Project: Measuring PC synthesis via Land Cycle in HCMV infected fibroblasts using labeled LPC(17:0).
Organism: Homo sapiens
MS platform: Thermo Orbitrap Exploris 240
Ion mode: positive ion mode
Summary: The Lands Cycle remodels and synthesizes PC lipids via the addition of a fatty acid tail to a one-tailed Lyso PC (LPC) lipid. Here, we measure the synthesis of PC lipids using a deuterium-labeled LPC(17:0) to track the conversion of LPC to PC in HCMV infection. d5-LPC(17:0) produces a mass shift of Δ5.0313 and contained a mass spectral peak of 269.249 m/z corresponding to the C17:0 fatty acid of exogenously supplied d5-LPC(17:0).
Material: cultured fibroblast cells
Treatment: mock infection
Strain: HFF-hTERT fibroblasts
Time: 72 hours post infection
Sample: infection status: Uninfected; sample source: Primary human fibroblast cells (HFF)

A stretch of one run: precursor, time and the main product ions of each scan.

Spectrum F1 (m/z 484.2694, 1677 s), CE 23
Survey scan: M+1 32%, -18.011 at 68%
484.276 100
228.971 34
228.959 29
419.813 26
389.905 25
399.179 24
58.075 24
185.080 24
326.098 23
413.381 23

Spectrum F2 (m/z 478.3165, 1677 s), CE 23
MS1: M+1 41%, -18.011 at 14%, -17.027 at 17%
228.970 100
97.976 64
293.104 57
84.078 56
237.237 46
319.137 44

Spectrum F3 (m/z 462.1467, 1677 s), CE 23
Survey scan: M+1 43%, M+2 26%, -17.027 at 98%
283.005 100
252.721 91
166.008 85
329.113 79
345.031 78

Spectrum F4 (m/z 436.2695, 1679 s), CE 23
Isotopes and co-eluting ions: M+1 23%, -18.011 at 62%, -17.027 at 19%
202.078 100
377.026 24
203.082 23
295.152 22
88.979 22
272.756 20
67.101 18

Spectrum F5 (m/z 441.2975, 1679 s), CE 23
441.295 100
202.078 59
228.964 17
213.241 13
151.068 12
150.103 12
172.214 11

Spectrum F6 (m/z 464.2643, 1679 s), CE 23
202.078 100
433.804 22
62.033 21
103.957 20

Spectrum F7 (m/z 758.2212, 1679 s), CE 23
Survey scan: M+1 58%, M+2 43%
299.061 100
429.088 63
503.107 61
415.036 47
359.028 46
355.071 45
281.051 41
202.078 23
239.095 22
221.085 16

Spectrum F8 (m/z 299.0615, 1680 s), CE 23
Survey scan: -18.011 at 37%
202.078 100
225.128 38
203.083 35
68.971 22
62.917 22
299.062 21
92.922 20
108.852 20
95.875 19
161.024 19

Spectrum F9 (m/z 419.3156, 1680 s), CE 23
202.077 100
228.970 33
356.674 24
73.885 23
409.369 22
258.030 19
235.000 19

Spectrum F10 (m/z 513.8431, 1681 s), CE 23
139.931 100
441.194 100
70.048 99
285.986 96

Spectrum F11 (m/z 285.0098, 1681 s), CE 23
228.965 100
258.955 58
257.885 42

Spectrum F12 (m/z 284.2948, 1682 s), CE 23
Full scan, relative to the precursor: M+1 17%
284.295 100
228.960 1

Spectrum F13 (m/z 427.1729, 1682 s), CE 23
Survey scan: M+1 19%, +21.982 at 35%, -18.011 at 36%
427.172 100
51.693 12
86.531 12
54.144 11
117.642 11
59.625 11
311.650 10
66.255 10
108.353 10
105.903 9

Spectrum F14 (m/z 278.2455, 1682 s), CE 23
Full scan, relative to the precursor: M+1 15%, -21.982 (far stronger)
228.970 100
88.978 66
278.246 66
142.155 53

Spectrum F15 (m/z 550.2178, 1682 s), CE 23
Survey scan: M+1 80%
280.277 100
228.972 99
450.017 96
140.844 93
507.415 91
83.958 87
316.730 84
72.011 82
213.933 82
125.127 80

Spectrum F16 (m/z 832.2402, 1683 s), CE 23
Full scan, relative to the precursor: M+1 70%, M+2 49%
355.070 100
299.062 24
415.037 21
239.095 18
429.087 15
221.084 15
359.028 12
281.050 12
199.217 8
615.729 8

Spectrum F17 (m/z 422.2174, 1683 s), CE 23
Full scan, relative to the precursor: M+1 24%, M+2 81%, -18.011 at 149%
113.094 100
121.847 95
404.318 94
164.920 91

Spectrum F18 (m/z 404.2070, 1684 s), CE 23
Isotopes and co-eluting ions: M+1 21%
228.967 100
160.906 27
88.978 25
179.999 24
250.000 24
165.940 23
87.925 23
58.043 23
286.277 23
126.930 22

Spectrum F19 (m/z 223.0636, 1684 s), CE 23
223.063 100
197.992 24
125.921 24
171.181 20
181.076 19
105.950 18

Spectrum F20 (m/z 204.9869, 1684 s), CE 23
204.987 100
202.089 23
88.978 22
123.145 13
197.867 10

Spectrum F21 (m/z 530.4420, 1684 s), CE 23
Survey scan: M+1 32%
74.544 100
154.155 100
57.053 93
364.147 87
179.325 87

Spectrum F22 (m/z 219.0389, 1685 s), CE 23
219.039 100
109.957 12
179.955 10
120.039 10

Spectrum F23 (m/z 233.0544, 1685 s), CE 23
233.054 100
88.978 13
228.962 12
56.051 8
137.024 7

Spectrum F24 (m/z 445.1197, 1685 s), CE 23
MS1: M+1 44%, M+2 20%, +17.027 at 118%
67.470 100
189.648 92
103.038 91
54.563 89
185.812 86
80.857 85
53.348 83
413.172 82
65.378 77
189.362 77

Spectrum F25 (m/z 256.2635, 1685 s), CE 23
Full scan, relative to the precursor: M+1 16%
256.263 100
256.184 1

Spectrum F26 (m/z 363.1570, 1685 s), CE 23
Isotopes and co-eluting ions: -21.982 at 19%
363.156 100
202.066 34
228.965 24
233.054 19

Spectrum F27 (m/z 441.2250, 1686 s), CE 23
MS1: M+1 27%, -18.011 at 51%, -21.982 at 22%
441.224 100
138.986 3
226.866 3
257.020 3
206.831 3

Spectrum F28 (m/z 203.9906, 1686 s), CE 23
203.990 100
134.993 16
102.030 15
124.159 14

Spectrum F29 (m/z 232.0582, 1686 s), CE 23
232.058 100
88.978 14
95.963 12
133.164 11

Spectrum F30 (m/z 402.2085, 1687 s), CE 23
88.978 100
228.970 75
131.907 65
291.330 64
222.845 63
81.062 63

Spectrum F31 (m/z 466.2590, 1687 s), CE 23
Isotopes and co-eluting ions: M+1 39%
228.961 100
88.978 43
426.130 28
72.888 27
340.098 27
135.054 26
262.018 26
247.208 25
65.926 25
138.836 22

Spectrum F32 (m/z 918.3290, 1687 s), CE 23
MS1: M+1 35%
125.623 100
573.924 96
237.571 95
113.345 87

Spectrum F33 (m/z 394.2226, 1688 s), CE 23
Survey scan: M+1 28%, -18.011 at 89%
228.969 100
88.978 65
137.062 43
158.110 40
172.933 40
151.988 37
232.233 34

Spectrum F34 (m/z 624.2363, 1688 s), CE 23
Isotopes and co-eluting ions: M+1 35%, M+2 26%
202.089 100
228.967 96
448.095 63
553.766 63
315.675 60
151.952 59
249.829 58
142.863 58
348.364 52
401.680 51

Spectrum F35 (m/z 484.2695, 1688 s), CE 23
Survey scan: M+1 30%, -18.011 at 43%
484.276 100
202.089 63
228.971 47
415.851 39
228.960 39
270.128 38
264.031 38
186.873 35

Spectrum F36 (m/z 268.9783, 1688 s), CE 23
202.089 100
195.223 52
100.138 49
108.018 49

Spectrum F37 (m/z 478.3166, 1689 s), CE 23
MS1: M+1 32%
228.972 100
228.959 77
88.978 54
293.987 53
51.945 51
151.972 50
99.092 47

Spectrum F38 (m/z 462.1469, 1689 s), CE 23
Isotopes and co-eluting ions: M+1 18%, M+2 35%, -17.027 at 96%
228.966 100
156.816 74
100.031 64
360.257 62
68.044 61

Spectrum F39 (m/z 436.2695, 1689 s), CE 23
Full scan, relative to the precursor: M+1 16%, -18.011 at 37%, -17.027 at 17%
228.966 100
66.910 96
173.812 93
303.807 92
299.922 84

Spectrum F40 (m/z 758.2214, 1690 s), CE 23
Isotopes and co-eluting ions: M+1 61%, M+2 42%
299.062 100
429.089 67
503.107 50
415.035 48
359.028 35
355.070 34
281.050 32
239.095 20
221.085 19
149.045 17

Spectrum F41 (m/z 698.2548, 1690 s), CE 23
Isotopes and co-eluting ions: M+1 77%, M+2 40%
295.103 100
221.085 100
239.096 96
228.962 82
88.978 78
246.876 76
169.924 75
578.648 73
418.666 73
235.943 72

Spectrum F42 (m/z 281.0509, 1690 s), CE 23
228.968 100
281.052 68
175.068 30
97.961 25
91.999 25

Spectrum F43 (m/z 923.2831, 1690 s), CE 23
923.287 100
169.910 25
228.967 23
540.485 19
310.066 19
307.286 18
353.079 18

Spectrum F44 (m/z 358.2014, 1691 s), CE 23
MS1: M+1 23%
228.962 100
125.041 67
246.829 55
118.956 55
347.969 52
271.898 51
105.043 46
57.952 45

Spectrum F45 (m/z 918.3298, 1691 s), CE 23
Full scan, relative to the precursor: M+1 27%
228.966 100
904.947 73
909.226 72
301.784 64
213.171 63
480.586 62
215.993 58

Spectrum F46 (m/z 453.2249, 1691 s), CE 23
453.225 100
337.023 53
96.036 49
434.702 48
329.303 47
112.868 43
66.895 43

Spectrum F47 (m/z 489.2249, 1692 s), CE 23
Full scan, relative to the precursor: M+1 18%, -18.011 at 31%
489.225 100
400.986 8
228.969 8
418.993 6
201.075 6
431.879 5
385.352 5

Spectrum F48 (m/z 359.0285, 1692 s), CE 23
182.128 100
98.137 99
325.766 98
65.081 97
310.338 94
75.877 93
308.037 89

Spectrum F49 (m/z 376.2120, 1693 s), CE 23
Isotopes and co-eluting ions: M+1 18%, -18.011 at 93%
228.972 100
88.978 87
118.979 59
359.034 45

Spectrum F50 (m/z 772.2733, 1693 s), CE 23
228.962 100
295.102 87
85.760 75
135.375 63
172.365 61
341.777 59
82.171 59

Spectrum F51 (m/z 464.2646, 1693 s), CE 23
228.971 100
120.792 79
113.765 76
427.810 74
65.583 73
151.236 68
203.534 68
54.839 68
100.200 65
88.184 64

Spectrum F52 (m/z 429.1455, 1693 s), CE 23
359.029 100
341.017 33
429.147 31
373.048 7

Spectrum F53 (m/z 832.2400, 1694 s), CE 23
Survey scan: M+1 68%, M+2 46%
355.069 100
239.096 19
299.062 17
281.052 16
221.085 13
429.089 10
204.781 7
208.131 6

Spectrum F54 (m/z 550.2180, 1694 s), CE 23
202.066 100
228.969 71
90.063 59
400.122 48
118.855 46
394.023 46
283.795 44
137.167 43

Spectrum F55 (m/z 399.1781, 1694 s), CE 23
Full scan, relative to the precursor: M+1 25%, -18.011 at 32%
399.178 100
202.078 10
228.969 3
65.027 2
304.871 2

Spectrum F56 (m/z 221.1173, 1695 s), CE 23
221.117 100
202.077 57
90.977 29
202.068 10
215.928 10
109.125 9
159.836 8
131.965 8

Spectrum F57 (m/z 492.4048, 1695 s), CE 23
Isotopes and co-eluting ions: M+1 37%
202.077 100
205.043 17
74.928 17
389.800 17
242.068 17
102.041 16

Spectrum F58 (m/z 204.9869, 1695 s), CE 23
204.987 100
202.078 69
88.978 27
67.019 15
99.940 14
97.935 12
70.882 11

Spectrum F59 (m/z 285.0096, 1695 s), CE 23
202.078 100
275.920 26
204.078 24
65.984 22
122.994 22

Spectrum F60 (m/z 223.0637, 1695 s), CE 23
202.078 100
223.064 52
156.984 14
150.169 13
105.112 12

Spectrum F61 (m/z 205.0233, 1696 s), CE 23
205.023 100
202.077 43
88.978 12
203.081 10

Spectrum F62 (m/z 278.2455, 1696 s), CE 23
202.078 100
253.778 29
86.991 25
124.156 23
55.069 22
275.860 21
122.867 21

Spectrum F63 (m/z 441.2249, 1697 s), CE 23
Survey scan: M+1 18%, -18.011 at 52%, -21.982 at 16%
441.225 100
202.066 7
228.962 5
70.026 3
274.059 3
83.939 3
202.820 3
173.030 3
64.939 3
276.699 3

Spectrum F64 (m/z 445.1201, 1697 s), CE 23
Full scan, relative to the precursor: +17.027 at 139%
359.028 100
88.028 81
201.874 77
68.043 70
94.038 68

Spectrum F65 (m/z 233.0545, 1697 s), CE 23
233.054 100
228.965 15
88.978 12
218.779 12
128.147 11
92.955 11
143.966 10
64.974 10

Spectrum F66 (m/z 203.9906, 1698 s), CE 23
203.990 100
88.978 25
138.094 16
189.201 16
83.096 16
128.907 15

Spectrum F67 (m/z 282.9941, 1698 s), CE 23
233.458 100
142.494 95
176.503 94
163.595 94
198.103 91
59.430 91
86.114 90
246.520 89
217.852 87
149.494 85

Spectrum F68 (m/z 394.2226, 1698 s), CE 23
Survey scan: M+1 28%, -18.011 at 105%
228.961 100
203.948 69
67.000 59
207.765 57
243.946 56
157.994 55
115.120 55
349.287 54
126.844 53
135.030 52

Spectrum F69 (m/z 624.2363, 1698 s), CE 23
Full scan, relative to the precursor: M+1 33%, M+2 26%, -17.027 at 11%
228.962 100
228.973 96
447.146 77
137.163 70

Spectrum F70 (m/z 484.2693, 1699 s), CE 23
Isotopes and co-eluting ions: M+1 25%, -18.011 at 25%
228.963 100
484.274 36
186.168 32
476.000 31
261.291 29
325.738 28
354.363 27
345.305 27
468.510 26
286.035 25

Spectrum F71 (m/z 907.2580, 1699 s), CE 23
107.967 100
429.092 73
159.975 57
240.820 48

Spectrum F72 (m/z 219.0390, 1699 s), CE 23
219.038 100
216.095 18
64.027 17
63.039 14

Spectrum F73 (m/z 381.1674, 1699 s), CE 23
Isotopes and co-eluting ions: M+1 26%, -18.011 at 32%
381.167 100
228.962 6
99.894 5
175.066 5
106.093 5
72.905 4

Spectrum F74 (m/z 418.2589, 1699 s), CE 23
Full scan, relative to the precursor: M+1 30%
228.964 100
114.870 99
369.660 92
143.863 76
139.881 75

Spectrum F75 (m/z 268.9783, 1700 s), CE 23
109.046 100
207.003 97
231.989 94
251.789 94
176.100 92
120.994 91
220.112 85
138.838 82
85.945 79

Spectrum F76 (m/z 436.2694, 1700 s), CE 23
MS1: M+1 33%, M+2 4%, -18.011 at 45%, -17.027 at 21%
201.988 100
228.963 98
357.734 88
89.119 82

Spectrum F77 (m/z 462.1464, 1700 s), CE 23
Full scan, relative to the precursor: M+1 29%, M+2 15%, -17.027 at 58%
68.615 100
93.951 98
83.382 94
228.972 93
80.646 93
54.461 92
51.130 92
56.873 90

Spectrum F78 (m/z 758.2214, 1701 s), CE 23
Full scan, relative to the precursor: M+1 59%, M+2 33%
299.061 100
429.089 66
503.107 66
415.036 40
281.051 39
359.028 37
355.070 35
239.095 22
221.085 15
341.018 13

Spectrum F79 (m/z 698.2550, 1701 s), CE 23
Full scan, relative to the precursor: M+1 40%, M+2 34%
369.122 100
228.969 96
295.101 95
583.305 88

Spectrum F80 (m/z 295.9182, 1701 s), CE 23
107.495 100
228.966 95
130.330 91
62.885 91
66.592 88
129.074 88
228.392 87
50.566 86
56.810 84
51.701 81

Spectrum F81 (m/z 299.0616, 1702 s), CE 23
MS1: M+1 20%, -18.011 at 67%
202.089 100
204.124 68
88.978 54
223.773 51
274.755 49
111.052 49
92.075 48
118.087 47

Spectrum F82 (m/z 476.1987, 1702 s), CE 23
373.606 100
146.702 98
55.944 90
261.927 88
102.600 86
61.821 86
70.982 85
72.416 84
145.339 83
207.488 83

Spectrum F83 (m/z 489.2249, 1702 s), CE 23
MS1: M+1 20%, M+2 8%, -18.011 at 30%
489.226 100
228.966 18
130.902 10
189.059 8
108.926 8
383.789 7

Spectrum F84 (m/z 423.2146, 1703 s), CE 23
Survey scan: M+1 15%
423.214 100
228.971 46
228.956 19
202.066 16
370.745 12
364.112 11

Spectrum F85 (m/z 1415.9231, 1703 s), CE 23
202.066 100
856.154 79
1210.818 75
169.795 70
602.317 67
595.663 67
407.184 62
425.845 57

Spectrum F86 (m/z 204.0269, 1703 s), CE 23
204.027 100
130.031 14
171.911 12

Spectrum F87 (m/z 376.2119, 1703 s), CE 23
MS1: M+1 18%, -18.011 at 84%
202.066 100
228.961 70
341.044 51
88.978 47
114.140 44
60.938 44
52.064 43
96.876 41

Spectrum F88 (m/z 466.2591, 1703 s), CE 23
200.809 100
141.182 95
113.958 92
72.071 92
51.001 87
257.068 79

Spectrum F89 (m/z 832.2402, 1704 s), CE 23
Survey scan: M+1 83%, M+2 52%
355.069 100
299.062 18
359.030 17
429.090 16
281.051 12
415.038 12
221.085 12
239.095 11
461.733 8
228.964 8

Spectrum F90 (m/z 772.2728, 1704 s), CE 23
203.784 100
359.128 96
196.923 91
117.938 85
244.283 75
270.029 75

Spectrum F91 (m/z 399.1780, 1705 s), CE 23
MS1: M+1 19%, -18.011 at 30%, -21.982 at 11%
399.177 100
228.964 3
388.855 2
319.960 2
305.031 2

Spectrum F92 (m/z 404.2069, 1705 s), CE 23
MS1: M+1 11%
228.959 100
69.972 56
381.833 52
332.775 52
225.012 51
193.190 50
127.001 50
333.772 50
325.012 49
148.156 47

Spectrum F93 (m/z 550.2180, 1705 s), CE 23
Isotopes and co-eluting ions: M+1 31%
202.066 100
399.959 58
500.348 57
523.889 57
317.761 55
371.107 54
70.976 52
128.042 52
65.964 48
128.941 47

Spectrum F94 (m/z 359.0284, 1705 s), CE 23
228.971 100
202.066 27
100.861 16
210.040 16
297.835 16
330.209 15
115.060 15
297.018 14
299.076 14
136.124 14

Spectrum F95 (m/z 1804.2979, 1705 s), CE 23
202.066 100
612.512 65
187.519 62
1184.345 61
250.013 54
171.570 52

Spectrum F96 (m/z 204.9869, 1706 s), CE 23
204.987 100
88.978 19

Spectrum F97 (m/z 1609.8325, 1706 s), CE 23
202.089 100
228.965 71
417.111 60
326.536 58
286.767 55
834.170 54
251.568 52
190.079 52
249.341 49
168.319 47

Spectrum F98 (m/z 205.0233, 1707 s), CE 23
205.023 100
88.978 26
65.935 10
128.926 9

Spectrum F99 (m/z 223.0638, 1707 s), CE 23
223.064 100
202.089 52
217.829 28
203.013 24
212.260 23

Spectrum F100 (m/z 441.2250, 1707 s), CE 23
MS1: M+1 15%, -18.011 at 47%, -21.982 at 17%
441.225 100
228.961 5
277.981 5
94.119 4
188.153 4
199.125 4
380.025 4
428.969 4
255.845 4

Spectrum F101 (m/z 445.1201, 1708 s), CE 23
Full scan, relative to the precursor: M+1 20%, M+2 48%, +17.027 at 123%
228.966 100
359.028 91
333.344 63
279.886 63
325.248 62
174.032 61
123.946 61
113.146 58
117.969 56
90.048 56

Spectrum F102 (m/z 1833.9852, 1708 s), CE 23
228.963 100
1638.087 90
1784.998 87
226.168 81
808.190 80
361.828 74
266.809 74
153.991 73
182.882 73
319.435 69

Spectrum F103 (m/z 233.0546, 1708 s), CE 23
233.054 100
189.142 15
117.011 14
171.794 13
53.067 13
95.068 13
130.969 12
130.064 12

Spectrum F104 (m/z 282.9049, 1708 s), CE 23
228.965 100
60.504 13
77.429 13
100.200 12
50.132 11
124.216 11
242.300 11
55.867 11
99.422 11
208.984 10

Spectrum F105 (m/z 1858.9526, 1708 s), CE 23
202.089 100
353.853 68
296.585 67
917.638 64
1221.424 63
419.394 59
228.970 59
485.925 59
230.013 59
201.910 56

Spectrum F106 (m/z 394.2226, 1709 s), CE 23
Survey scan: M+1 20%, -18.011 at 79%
228.963 100
153.911 56
288.829 54
330.855 54

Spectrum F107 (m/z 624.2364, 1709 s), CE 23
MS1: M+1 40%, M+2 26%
228.969 100
426.273 52
449.689 52
179.994 47
221.214 47

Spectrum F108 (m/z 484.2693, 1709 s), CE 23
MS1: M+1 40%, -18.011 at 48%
228.965 100
434.715 55
484.275 54
55.913 48
465.203 43
345.105 41
223.867 41

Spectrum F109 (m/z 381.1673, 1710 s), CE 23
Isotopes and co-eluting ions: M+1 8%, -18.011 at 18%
381.167 100
202.078 37
228.966 14
219.117 6

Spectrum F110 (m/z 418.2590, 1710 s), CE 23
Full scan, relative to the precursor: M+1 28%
202.078 100
228.973 83
228.956 55
88.978 22
116.071 21
125.143 20
303.137 19
378.681 19
337.072 18
92.861 18

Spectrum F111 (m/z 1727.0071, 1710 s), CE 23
228.970 100
202.078 92
1688.373 19
1011.198 18
1582.149 18
623.354 16
310.035 16
274.213 16
349.739 16
189.560 15

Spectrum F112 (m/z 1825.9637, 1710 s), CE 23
202.078 100
201.828 22
1294.166 21
1793.751 20
291.983 20
614.682 19
326.293 17
612.762 16

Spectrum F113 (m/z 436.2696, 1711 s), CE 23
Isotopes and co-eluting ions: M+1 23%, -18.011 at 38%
202.078 100
203.082 23
291.049 19
360.095 19
114.022 19
421.499 19
59.888 18
411.379 17
67.928 17

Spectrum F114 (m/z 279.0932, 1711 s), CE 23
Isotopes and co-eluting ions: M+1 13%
279.093 100
202.078 31
228.967 9
54.990 5
217.979 5
103.135 5
95.034 5

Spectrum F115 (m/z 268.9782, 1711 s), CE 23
202.078 100
146.822 20
64.302 18
70.438 17
195.660 17
203.081 16
224.710 16
77.496 15

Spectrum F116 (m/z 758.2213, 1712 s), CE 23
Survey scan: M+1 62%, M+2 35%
299.062 100
429.088 55
503.107 50
359.028 42
415.037 40
355.070 36
202.078 29
281.051 28
239.095 20
221.085 18

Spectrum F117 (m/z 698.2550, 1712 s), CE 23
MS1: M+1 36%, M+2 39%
202.077 100
228.961 34
80.948 23
239.095 20
304.891 19
303.018 18
202.067 18
170.032 17

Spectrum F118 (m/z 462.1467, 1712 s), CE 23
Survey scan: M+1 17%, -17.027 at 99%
202.078 100
58.911 15
297.123 14
317.783 14
84.094 14
